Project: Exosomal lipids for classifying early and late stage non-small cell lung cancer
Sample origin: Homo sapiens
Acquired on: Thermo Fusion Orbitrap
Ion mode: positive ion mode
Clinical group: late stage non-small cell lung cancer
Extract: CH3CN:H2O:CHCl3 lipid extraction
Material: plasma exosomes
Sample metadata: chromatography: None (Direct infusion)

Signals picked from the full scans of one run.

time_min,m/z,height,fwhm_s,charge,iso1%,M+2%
0.88,242.925,1.3e5,70,-,-,-
1.06,785.653,9.0e4,86,-,-,-
1.15,894.703,1.3e5,86,-,-,-
1.24,867.684,1.1e5,75,-,-,-
1.24,712.551,9.4e4,70,-,-,-
1.24,899.743,9.2e4,38,-,-,-
1.24,378.296,7.9e4,54,-,-,-
1.42,919.715,1.4e5,113,-,-,-
1.42,805.555,1.4e5,135,-,-,-
1.42,328.205,1.4e5,129,-,-,-
1.42,359.204,8.8e4,38,-,-,-
1.42,766.577,8.6e4,48,-,-,-
1.51,371.228,4.5e5,129,-,-,-
1.51,897.731,3.2e5,118,-,-,-
1.51,923.746,1.6e5,129,-,-,-
1.51,430.265,1.5e5,129,-,-,-
1.51,697.658,1.5e5,135,-,-,-
1.51,386.238,1.5e5,129,-,-,-
1.51,814.688,1.4e5,145,1,80,-
1.51,369.199,1.2e5,70,-,-,-
1.51,1215.747,1.2e5,97,1,78,-
1.51,599.390,1.1e5,48,-,-,-
1.51,342.212,1.1e5,27,-,-,-
1.51,822.482,1.0e5,86,-,-,-
1.51,713.700,1.0e5,32,-,-,-
1.60,786.601,2.7e6,91,-,-,-
1.60,388.254,2.3e6,135,1,17,-
1.60,874.786,1.6e6,43,-,-,-
1.60,432.280,1.6e6,135,-,-,-
1.60,608.473,2.9e5,59,1,30,-
1.60,652.500,2.7e5,59,1,40,-
1.60,696.526,2.2e5,54,-,-,-
1.60,564.447,2.2e5,81,-,-,-
1.60,428.249,2.2e5,129,-,-,-
1.60,740.552,1.8e5,48,-,-,-
1.60,626.484,1.0e5,38,-,-,-
1.60,899.746,9.7e4,54,-,-,-
1.60,793.609,8.9e4,43,-,-,-
1.60,660.541,8.7e4,22,-,-,-
1.60,644.625,7.8e4,54,-,-,-
1.68,472.275,2.7e5,118,-,-,-
1.68,384.223,1.6e5,135,-,-,-
1.68,404.329,9.0e4,38,-,-,-
1.77,282.279,2.4e5,91,-,-,-
1.77,549.507,1.1e5,48,-,-,-
1.86,520.421,1.3e5,91,-,-,-
1.86,801.553,9.6e4,75,-,-,-
1.86,367.196,9.3e4,48,-,-,-
1.86,582.458,8.4e4,27,-,-,-
1.95,904.833,3.8e5,140,-,-,-
1.95,516.302,2.9e5,113,-,-,-
1.95,477.310,2.1e5,118,-,-,-
1.95,256.263,1.2e5,108,-,-,-
1.95,835.604,1.1e5,124,-,-,-
1.95,739.650,1.1e5,129,-,-,-
2.04,235.206,3.0e5,108,-,-,-
2.04,756.554,1.8e5,135,-,-,-
2.04,415.254,1.2e5,97,-,-,-
2.04,843.684,8.9e4,27,-,-,-
2.22,812.616,3.1e5,145,-,-,-
2.22,356.372,1.2e5,97,-,-,-
2.22,731.606,9.2e4,70,-,-,-
2.31,634.876,3.2e5,86,-,-,-
2.31,556.860,2.2e5,91,-,-,-
2.31,624.847,2.1e5,59,-,-,-
2.31,488.872,1.8e5,59,-,-,-
2.31,692.480,1.5e5,81,-,-,-
2.31,261.185,1.5e5,151,-,-,-
2.31,692.835,1.5e5,48,-,-,-
2.40,566.889,4.5e5,75,-,-,-
2.40,231.159,8.8e4,43,-,-,-
2.49,761.588,1.2e6,70,-,-,-
2.49,900.801,7.1e5,91,-,-,-
2.49,902.817,6.6e5,108,-,-,-
2.49,604.354,2.1e5,113,-,-,-
2.49,766.580,1.9e5,75,-,-,-
2.49,485.290,1.7e5,140,-,-,-
2.49,906.848,1.2e5,118,-,-,-
2.49,907.772,1.1e5,124,-,-,-
2.49,652.412,1.1e5,97,-,-,-
2.58,877.726,1.3e5,129,-,-,-
2.58,664.603,1.3e5,140,-,-,-
2.58,733.557,1.2e5,124,-,-,-
2.58,430.244,1.2e5,145,-,-,-
2.67,1001.791,1.4e5,81,-,-,-
2.67,420.885,1.2e5,65,-,-,-
2.67,447.117,1.2e5,145,-,-,-
2.67,836.616,1.1e5,135,-,-,-
2.76,161.096,2.7e5,91,-,-,-
2.76,333.283,1.6e5,145,-,-,-
2.76,463.150,1.6e5,140,-,-,-
2.76,695.574,1.3e5,145,-,-,-
2.76,373.098,1.3e5,140,-,-,-
2.76,317.215,1.3e5,129,-,-,-
2.76,282.204,1.1e5,118,-,-,-
2.76,312.326,1.1e5,135,-,-,-
2.76,611.184,1.1e5,140,-,-,-
2.85,786.601,2.9e6,32,-,-,-
2.85,874.786,1.7e6,70,-,-,-
2.85,850.786,1.4e6,140,-,-,-
